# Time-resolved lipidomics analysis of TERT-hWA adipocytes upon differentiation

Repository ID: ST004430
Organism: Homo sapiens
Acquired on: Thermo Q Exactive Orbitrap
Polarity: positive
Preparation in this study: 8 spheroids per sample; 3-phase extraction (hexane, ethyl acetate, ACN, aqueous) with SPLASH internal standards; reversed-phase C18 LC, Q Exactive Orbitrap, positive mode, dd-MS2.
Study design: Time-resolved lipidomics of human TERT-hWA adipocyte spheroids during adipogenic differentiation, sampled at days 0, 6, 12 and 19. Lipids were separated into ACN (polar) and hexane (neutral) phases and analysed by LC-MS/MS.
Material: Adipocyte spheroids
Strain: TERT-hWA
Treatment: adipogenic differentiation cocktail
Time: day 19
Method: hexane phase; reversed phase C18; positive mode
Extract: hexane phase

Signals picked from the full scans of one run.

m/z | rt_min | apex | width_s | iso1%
411.347 | 15.04 | 1.9e5 | 16 | -
1078.835 | 15.04 | 1.6e5 | 29 | 32
683.663 | 15.04 | 1.5e5 | 27 | -
687.504 | 15.04 | 1.4e5 | 27 | -
798.683 | 15.04 | 1.2e5 | 24 | -
823.526 | 15.04 | 1.0e5 | 27 | 55
549.470 | 15.04 | 9.2e4 | 11 | -
274.171 | 15.04 | 8.3e4 | 411 | -
707.533 | 15.04 | 7.2e4 | 24 | -
688.619 | 15.04 | 6.2e4 | 21 | -
563.369 | 15.04 | 5.2e4 | 32 | -
260.194 | 15.04 | 5.2e4 | 134 | -
269.175 | 15.04 | 5.0e4 | 67 | -
377.326 | 15.04 | 4.9e4 | 51 | -
300.217 | 15.04 | 4.9e4 | 134 | -
304.300 | 15.04 | 4.6e4 | 16 | -
251.164 | 15.04 | 4.4e4 | 61 | -
804.531 | 15.08 | 9.3e4 | 11 | -
850.749 | 15.08 | 6.6e4 | 45 | 74
305.252 | 15.12 | 5.9e4 | 185 | -
974.812 | 15.12 | 5.1e4 | 35 | -
736.544 | 15.12 | 5.1e4 | 16 | -
682.807 | 15.21 | 1.4e5 | 448 | -
765.606 | 15.21 | 1.1e5 | 16 | -
393.288 | 15.21 | 7.5e4 | 99 | -
322.223 | 15.21 | 4.9e4 | 67 | -
760.645 | 15.26 | 2.7e5 | 19 | 45
1077.832 | 15.26 | 1.9e5 | 29 | -
577.520 | 15.26 | 1.6e5 | 11 | -
745.513 | 15.26 | 1.5e5 | 27 | 47
821.647 | 15.26 | 1.3e5 | 27 | -
770.852 | 15.26 | 1.3e5 | 510 | -
665.572 | 15.26 | 1.1e5 | 24 | -
891.517 | 15.26 | 9.2e4 | 21 | -
752.640 | 15.26 | 7.2e4 | 21 | -
799.687 | 15.26 | 6.0e4 | 21 | -
429.319 | 15.26 | 5.9e4 | 188 | -
318.191 | 15.26 | 5.4e4 | 305 | -
289.141 | 15.26 | 5.2e4 | 48 | -
682.647 | 15.30 | 2.7e5 | 27 | -
682.678 | 15.30 | 1.3e5 | 13 | -
687.603 | 15.30 | 1.1e5 | 24 | -
772.528 | 15.30 | 5.6e4 | 21 | -
615.487 | 15.30 | 5.0e4 | 19 | -
817.684 | 15.35 | 8.3e4 | 16 | -
253.216 | 15.35 | 4.9e4 | 35 | -
346.010 | 15.35 | 4.8e4 | 56 | -
478.179 | 15.35 | 4.5e4 | 16 | -
359.241 | 15.39 | 1.4e5 | 349 | -
750.794 | 15.39 | 8.9e4 | 644 | -
329.230 | 15.39 | 6.3e4 | 102 | -
462.147 | 15.39 | 5.5e4 | 32 | -
762.820 | 15.39 | 5.4e4 | 118 | -
465.378 | 15.39 | 5.3e4 | 54 | -
313.235 | 15.39 | 5.2e4 | 61 | -
740.677 | 15.44 | 2.2e5 | 14 | -
726.659 | 15.44 | 1.5e5 | 14 | -
670.599 | 15.48 | 2.8e5 | 27 | 46
821.517 | 15.48 | 1.3e5 | 14 | -
1051.815 | 15.48 | 9.1e4 | 11 | 79
514.876 | 15.48 | 6.5e4 | 115 | -
271.227 | 15.48 | 5.4e4 | 27 | -
251.128 | 15.53 | 5.2e4 | 131 | -
251.164 | 15.53 | 5.0e4 | 43 | -
606.788 | 15.53 | 4.3e4 | 24 | -
676.501 | 15.57 | 4.2e4 | 22 | -
774.575 | 15.62 | 2.1e5 | 13 | 45
717.544 | 15.62 | 1.7e5 | 21 | 43
779.530 | 15.62 | 1.6e5 | 13 | -
755.562 | 15.62 | 1.4e5 | 13 | 45
645.544 | 15.62 | 9.9e4 | 13 | -
640.589 | 15.62 | 9.3e4 | 13 | -
748.646 | 15.62 | 5.7e4 | 11 | -
557.446 | 15.62 | 4.3e4 | 13 | -
548.829 | 15.66 | 9.8e4 | 748 | -
798.626 | 15.66 | 9.1e4 | 13 | -
376.060 | 15.66 | 5.8e4 | 51 | -
495.835 | 15.66 | 5.5e4 | 80 | -
773.606 | 15.70 | 2.0e5 | 13 | 52
796.682 | 15.70 | 1.6e5 | 13 | -
271.033 | 15.70 | 5.2e4 | 21 | -
391.108 | 15.70 | 4.2e4 | 24 | -
269.075 | 15.70 | 4.2e4 | 40 | -
847.741 | 15.75 | 7.7e4 | 24 | -
571.437 | 15.75 | 5.2e4 | 32 | -
583.598 | 15.75 | 4.6e4 | 32 | -
263.082 | 15.75 | 3.9e4 | 35 | -
727.586 | 15.79 | 1.5e5 | 19 | 46
438.350 | 15.84 | 4.5e4 | 56 | -
549.489 | 15.88 | 1.6e5 | 16 | -
821.723 | 15.88 | 1.5e5 | 13 | -
547.473 | 15.88 | 9.2e4 | 13 | -
815.674 | 15.93 | 2.2e5 | 32 | 45
810.719 | 15.93 | 1.8e5 | 32 | 65
675.555 | 15.93 | 9.5e4 | 32 | -
791.696 | 15.97 | 2.1e5 | 27 | -
893.723 | 15.97 | 1.4e5 | 67 | 68
394.301 | 15.97 | 4.8e4 | 37 | -
857.663 | 16.06 | 1.9e5 | 19 | 55
888.766 | 16.06 | 1.8e5 | 102 | 51
262.165 | 16.06 | 5.1e4 | 99 | -
285.298 | 16.06 | 4.7e4 | 51 | -
330.301 | 16.06 | 4.6e4 | 19 | -
883.678 | 16.10 | 1.7e5 | 35 | 65
891.707 | 16.10 | 5.8e4 | 54 | -
310.913 | 16.10 | 5.0e4 | 121 | -
270.978 | 16.10 | 4.5e4 | 19 | -
260.194 | 16.15 | 5.0e4 | 40 | -
793.633 | 16.19 | 2.6e5 | 27 | 49
529.462 | 16.19 | 1.2e5 | 19 | -
773.542 | 16.19 | 5.8e4 | 13 | -
366.264 | 16.19 | 5.2e4 | 29 | -
265.180 | 16.19 | 4.6e4 | 35 | -
563.822 | 16.19 | 4.4e4 | 29 | -
809.607 | 16.24 | 8.3e4 | 37 | -
666.688 | 16.24 | 5.4e4 | 27 | -
604.791 | 16.24 | 5.0e4 | 91 | -
266.197 | 16.24 | 4.8e4 | 29 | -
780.708 | 16.28 | 1.9e5 | 21 | 56
437.363 | 16.28 | 1.3e5 | 19 | -
1105.863 | 16.28 | 1.0e5 | 21 | 95
753.680 | 16.28 | 9.6e4 | 16 | -
878.781 | 16.28 | 7.1e4 | 40 | -
538.800 | 16.28 | 5.9e4 | 94 | -
719.855 | 16.28 | 5.7e4 | 94 | -
820.739 | 16.33 | 1.1e5 | 13 | -
283.190 | 16.33 | 4.9e4 | 13 | -
964.786 | 16.33 | 4.7e4 | 59 | -
647.559 | 16.37 | 1.2e5 | 16 | -
642.604 | 16.37 | 8.5e4 | 13 | -
792.703 | 16.37 | 8.3e4 | 29 | -
778.693 | 16.37 | 7.0e4 | 19 | -
300.217 | 16.37 | 5.2e4 | 48 | -
816.710 | 16.42 | 7.2e4 | 37 | -
288.181 | 16.42 | 4.9e4 | 24 | -
303.290 | 16.42 | 4.0e4 | 51 | -
411.347 | 16.46 | 1.0e5 | 21 | -
768.708 | 16.46 | 8.6e4 | 11 | -
818.692 | 16.46 | 5.8e4 | 11 | -
276.119 | 16.46 | 4.2e4 | 51 | -
615.488 | 16.46 | 4.1e4 | 29 | -
850.753 | 16.50 | 6.2e4 | 40 | -
385.236 | 16.50 | 3.9e4 | 24 | -
776.678 | 16.55 | 7.1e4 | 32 | -
394.302 | 16.55 | 5.0e4 | 32 | -
614.819 | 16.59 | 1.3e5 | 716 | -
383.331 | 16.59 | 5.8e4 | 13 | -
276.879 | 16.59 | 5.7e4 | 808 | -
391.108 | 16.59 | 5.3e4 | 21 | -
911.710 | 16.64 | 6.7e4 | 43 | -
752.791 | 16.64 | 6.0e4 | 501 | -
271.033 | 16.64 | 4.9e4 | 22 | -
781.633 | 16.64 | 4.9e4 | 19 | -
745.575 | 16.68 | 2.9e5 | 16 | 49
752.678 | 16.68 | 2.2e5 | 19 | 41
267.158 | 16.68 | 6.3e4 | 153 | -
335.175 | 16.68 | 5.5e4 | 88 | -
920.313 | 16.73 | 1.9e5 | 13 | 78
301.901 | 16.73 | 7.7e4 | 729 | -
571.437 | 16.73 | 5.0e4 | 22 | -
376.061 | 16.73 | 4.7e4 | 24 | -
272.222 | 16.73 | 4.2e4 | 43 | -
737.575 | 16.77 | 2.0e5 | 13 | -
553.460 | 16.77 | 1.9e5 | 40 | 51
732.618 | 16.77 | 1.7e5 | 13 | -
913.727 | 16.77 | 1.5e5 | 30 | 65
886.697 | 16.77 | 1.1e5 | 43 | -
499.905 | 16.77 | 5.1e4 | 180 | -
442.303 | 16.77 | 4.9e4 | 29 | -
462.147 | 16.77 | 4.7e4 | 19 | -
269.075 | 16.77 | 4.4e4 | 27 | -
311.147 | 16.77 | 4.4e4 | 19 | -
429.262 | 16.77 | 4.1e4 | 19 | -
563.823 | 16.77 | 4.1e4 | 19 | -
698.631 | 16.82 | 2.0e5 | 22 | 40
703.586 | 16.82 | 1.3e5 | 19 | -
469.330 | 16.82 | 8.3e4 | 242 | -
331.223 | 16.82 | 6.8e4 | 440 | -
402.825 | 16.82 | 6.8e4 | 182 | -
468.816 | 16.82 | 6.2e4 | 102 | -
283.152 | 16.82 | 4.6e4 | 19 | -
267.121 | 16.82 | 4.3e4 | 16 | -
846.669 | 16.86 | 1.0e5 | 11 | -
378.901 | 16.86 | 7.6e4 | 676 | -
349.060 | 16.86 | 5.9e4 | 97 | -
465.378 | 16.86 | 4.4e4 | 35 | -
270.978 | 16.91 | 5.4e4 | 43 | -
293.173 | 16.91 | 4.9e4 | 27 | -
672.778 | 16.91 | 4.1e4 | 16 | -
755.617 | 16.95 | 1.3e5 | 40 | -
819.649 | 16.95 | 1.0e5 | 46 | -
849.755 | 16.95 | 9.6e4 | 13 | 64
616.816 | 16.95 | 9.0e4 | 716 | -
549.489 | 16.95 | 7.7e4 | 38 | -
699.598 | 16.95 | 7.7e4 | 16 | -
915.741 | 16.95 | 6.9e4 | 19 | -
750.662 | 17.00 | 2.1e5 | 54 | 47
814.693 | 17.00 | 1.3e5 | 22 | -
863.635 | 17.04 | 2.3e5 | 13 | 55
702.864 | 17.04 | 1.9e5 | 510 | -
790.632 | 17.04 | 1.5e5 | 13 | -
1185.925 | 17.04 | 7.8e4 | 13 | -
922.841 | 17.04 | 6.8e4 | 38 | -
874.787 | 17.09 | 2.9e5 | 13 | 61
804.708 | 17.09 | 2.8e5 | 16 | 70
860.772 | 17.09 | 1.5e5 | 13 | 67
832.741 | 17.09 | 1.5e5 | 13 | -
519.441 | 17.09 | 1.2e5 | 13 | -
846.757 | 17.09 | 1.2e5 | 13 | 73
274.882 | 17.09 | 1.1e5 | 249 | -
906.777 | 17.09 | 9.2e4 | 16 | -
861.695 | 17.09 | 8.6e4 | 16 | -
916.797 | 17.09 | 5.5e4 | 70 | -
901.775 | 17.09 | 5.4e4 | 11 | -
918.812 | 17.13 | 1.3e5 | 41 | 61
887.653 | 17.13 | 7.5e4 | 11 | -
446.888 | 17.13 | 7.1e4 | 644 | -
880.759 | 17.13 | 6.7e4 | 13 | -
284.994 | 17.13 | 5.6e4 | 175 | -
272.259 | 17.13 | 5.2e4 | 220 | -
871.679 | 17.18 | 2.1e5 | 16 | -
848.770 | 17.22 | 2.6e5 | 27 | 49
834.754 | 17.22 | 1.3e5 | 24 | 65
807.726 | 17.22 | 7.5e4 | 19 | -
301.162 | 17.22 | 5.6e4 | 220 | -
262.165 | 17.22 | 5.4e4 | 57 | -
470.246 | 17.22 | 4.7e4 | 16 | -
921.753 | 17.22 | 4.5e4 | 32 | -
822.754 | 17.27 | 1.6e5 | 16 | 67
764.750 | 17.27 | 1.1e5 | 24 | 58
808.740 | 17.27 | 9.2e4 | 16 | -
764.735 | 17.27 | 9.0e4 | 22 | -
1159.911 | 17.27 | 8.8e4 | 22 | 61
684.804 | 17.27 | 6.9e4 | 641 | -
252.998 | 17.27 | 6.3e4 | 156 | -
878.779 | 17.27 | 5.9e4 | 22 | -
268.176 | 17.27 | 5.5e4 | 81 | -
845.664 | 17.31 | 2.1e5 | 19 | 61
861.638 | 17.31 | 7.7e4 | 14 | -
921.831 | 17.31 | 6.6e4 | 54 | -
256.851 | 17.36 | 7.2e4 | 241 | -
427.847 | 17.36 | 5.6e4 | 169 | -
285.243 | 17.36 | 5.3e4 | 32 | -
837.639 | 17.40 | 2.6e5 | 35 | 59
369.888 | 17.40 | 1.2e5 | 250 | -
845.743 | 17.40 | 9.0e4 | 13 | -
393.288 | 17.40 | 7.8e4 | 41 | -
885.671 | 17.45 | 2.4e5 | 11 | 65
478.179 | 17.45 | 5.0e4 | 137 | -
733.576 | 17.49 | 2.9e5 | 19 | 50
913.671 | 17.49 | 1.9e5 | 13 | 72
422.327 | 17.49 | 7.9e4 | 383 | -
726.662 | 17.49 | 5.9e4 | 16 | -
272.223 | 17.49 | 4.3e4 | 24 | -
762.820 | 17.54 | 6.0e4 | 46 | -
408.917 | 17.54 | 5.6e4 | 164 | -
825.639 | 17.58 | 9.2e4 | 21 | -
538.800 | 17.58 | 5.7e4 | 49 | -
604.791 | 17.58 | 5.4e4 | 24 | -
719.855 | 17.58 | 5.4e4 | 38 | -
283.191 | 17.58 | 4.3e4 | 22 | -
809.664 | 17.63 | 2.7e5 | 21 | 56
299.110 | 17.63 | 2.0e5 | 507 | -
257.136 | 17.63 | 1.0e5 | 454 | -
573.851 | 17.63 | 8.5e4 | 244 | -
402.825 | 17.63 | 6.8e4 | 38 | -
269.136 | 17.63 | 6.0e4 | 164 | -
313.162 | 17.63 | 5.7e4 | 40 | -
335.175 | 17.63 | 5.0e4 | 21 | -
304.300 | 17.63 | 4.5e4 | 13 | -
887.653 | 17.67 | 2.1e5 | 16 | 65
350.987 | 17.67 | 8.8e4 | 156 | -
425.215 | 17.67 | 8.5e4 | 432 | -
348.991 | 17.67 | 8.4e4 | 166 | -
499.906 | 17.67 | 5.5e4 | 46 | -
563.822 | 17.67 | 5.0e4 | 35 | -
269.075 | 17.67 | 4.8e4 | 19 | -
799.623 | 17.72 | 1.2e5 | 16 | -
281.173 | 17.72 | 1.1e5 | 502 | -
299.147 | 17.72 | 6.4e4 | 437 | -
349.061 | 17.72 | 6.1e4 | 32 | -
271.116 | 17.72 | 6.0e4 | 161 | -
468.816 | 17.72 | 5.9e4 | 46 | -
271.033 | 17.72 | 5.8e4 | 13 | -
389.254 | 17.72 | 4.3e4 | 16 | -
410.857 | 17.76 | 2.1e5 | 816 | -
849.690 | 17.76 | 1.7e5 | 27 | -
412.854 | 17.76 | 1.4e5 | 800 | -
626.845 | 17.76 | 9.4e4 | 531 | -
264.929 | 17.76 | 6.8e4 | 448 | -
267.121 | 17.76 | 4.9e4 | 19 | -
293.210 | 17.76 | 4.4e4 | 32 | -
359.859 | 17.76 | 4.4e4 | 19 | -
393.298 | 17.81 | 2.0e5 | 164 | -
570.438 | 17.81 | 1.9e5 | 40 | 28
441.298 | 17.81 | 1.9e5 | 169 | 28
478.844 | 17.81 | 1.8e5 | 789 | -
773.607 | 17.81 | 1.3e5 | 13 | -
480.841 | 17.81 | 1.2e5 | 252 | -
567.322 | 17.81 | 8.1e4 | 239 | -
415.273 | 17.81 | 7.4e4 | 156 | -
340.930 | 17.81 | 7.0e4 | 472 | -
311.256 | 17.81 | 6.6e4 | 185 | -
470.813 | 17.81 | 5.8e4 | 174 | -
709.826 | 17.81 | 5.8e4 | 477 | -
476.905 | 17.81 | 4.2e4 | 27 | -
437.876 | 17.85 | 1.3e5 | 673 | -
505.864 | 17.85 | 1.1e5 | 244 | -
835.681 | 17.85 | 5.4e4 | 11 | -
536.804 | 17.85 | 5.3e4 | 35 | -
255.059 | 17.90 | 2.4e5 | 54 | -
915.685 | 17.90 | 2.3e5 | 11 | 57
553.460 | 17.90 | 2.1e5 | 40 | 41
546.832 | 17.90 | 1.6e5 | 742 | -
915.742 | 17.90 | 1.0e5 | 11 | -
922.843 | 17.90 | 9.3e4 | 22 | 53
391.108 | 17.90 | 5.0e4 | 30 | -
863.655 | 17.94 | 2.2e5 | 43 | 57
261.110 | 17.94 | 9.0e4 | 440 | -
251.128 | 17.94 | 5.5e4 | 102 | -
760.823 | 17.99 | 1.5e5 | 510 | -
939.765 | 17.99 | 9.4e4 | 19 | -
731.618 | 17.99 | 9.0e4 | 14 | -
363.930 | 17.99 | 7.7e4 | 317 | -
351.244 | 17.99 | 5.7e4 | 32 | -
726.659 | 18.03 | 2.1e5 | 19 | 60
351.330 | 18.03 | 7.3e4 | 339 | -
380.280 | 18.03 | 6.4e4 | 233 | -
462.147 | 18.03 | 5.5e4 | 73 | -
385.292 | 18.03 | 5.5e4 | 22 | -
317.305 | 18.03 | 5.3e4 | 30 | -
332.999 | 18.03 | 4.9e4 | 19 | -
300.217 | 18.03 | 4.8e4 | 30 | -
881.635 | 18.08 | 2.8e5 | 16 | -
934.809 | 18.08 | 2.6e5 | 19 | 63
959.650 | 18.08 | 2.2e5 | 14 | 60
908.654 | 18.08 | 1.7e5 | 14 | -
923.773 | 18.08 | 1.2e5 | 11 | -
859.753 | 18.08 | 1.1e5 | 22 | -
1095.633 | 18.08 | 9.6e4 | 11 | -
433.332 | 18.08 | 9.1e4 | 352 | -
830.723 | 18.08 | 8.8e4 | 43 | -
289.141 | 18.08 | 7.4e4 | 62 | -
274.201 | 18.08 | 5.4e4 | 48 | -
299.258 | 18.08 | 4.9e4 | 38 | -
1027.643 | 18.12 | 2.2e5 | 11 | 54
883.643 | 18.12 | 1.2e5 | 22 | -
344.105 | 18.12 | 7.7e4 | 575 | -
950.628 | 18.12 | 7.5e4 | 22 | -
557.446 | 18.12 | 7.0e4 | 30 | -
1018.615 | 18.17 | 8.4e4 | 16 | -
263.082 | 18.17 | 6.5e4 | 60 | -
295.212 | 18.17 | 5.6e4 | 116 | -
920.826 | 18.21 | 1.4e5 | 27 | 76
840.762 | 18.21 | 1.2e5 | 16 | -
554.177 | 18.21 | 9.1e4 | 379 | -
251.164 | 18.21 | 6.8e4 | 235 | -
269.175 | 18.21 | 6.1e4 | 76 | -
882.640 | 18.26 | 2.5e5 | 24 | -
600.469 | 18.26 | 1.2e5 | 523 | -
923.609 | 18.26 | 1.1e5 | 16 | -
924.610 | 18.26 | 1.1e5 | 11 | -
856.735 | 18.26 | 9.8e4 | 24 | -
265.216 | 18.26 | 9.4e4 | 379 | -
1137.601 | 18.26 | 8.4e4 | 11 | -
261.131 | 18.26 | 7.4e4 | 347 | -
1188.944 | 18.26 | 7.4e4 | 27 | -
434.780 | 18.26 | 6.6e4 | 16 | -
257.100 | 18.26 | 5.0e4 | 30 | -
908.790 | 18.30 | 2.8e5 | 19 | 64
775.683 | 18.30 | 2.4e5 | 16 | 37
792.588 | 18.30 | 2.2e5 | 14 | -
792.454 | 18.30 | 1.7e5 | 19 | -
1069.610 | 18.30 | 1.5e5 | 16 | 66
991.597 | 18.30 | 1.4e5 | 16 | -
862.748 | 18.30 | 1.2e5 | 19 | -
797.601 | 18.30 | 1.2e5 | 11 | -
315.178 | 18.30 | 1.0e5 | 325 | -
928.833 | 18.30 | 9.7e4 | 27 | -
644.495 | 18.30 | 8.0e4 | 312 | -
836.732 | 18.30 | 7.9e4 | 14 | -
694.833 | 18.30 | 7.7e4 | 403 | -
265.180 | 18.30 | 6.6e4 | 151 | -
272.258 | 18.30 | 5.7e4 | 54 | -
493.425 | 18.35 | 1.9e5 | 16 | -
356.279 | 18.35 | 8.1e4 | 306 | -
646.459 | 18.35 | 7.4e4 | 33 | -
295.227 | 18.35 | 7.3e4 | 263 | -
285.242 | 18.35 | 6.3e4 | 87 | -
1187.942 | 18.39 | 1.1e5 | 24 | -
890.670 | 18.39 | 1.1e5 | 14 | -
829.607 | 18.39 | 9.4e4 | 11 | -
638.656 | 18.39 | 8.6e4 | 54 | -
351.578 | 18.39 | 6.2e4 | 49 | -
252.181 | 18.39 | 5.3e4 | 46 | -
386.152 | 18.44 | 9.8e4 | 510 | -
431.918 | 18.44 | 8.0e4 | 521 | -
651.867 | 18.44 | 6.8e4 | 306 | -
761.606 | 18.48 | 1.8e5 | 19 | 52
504.362 | 18.48 | 8.0e4 | 46 | -
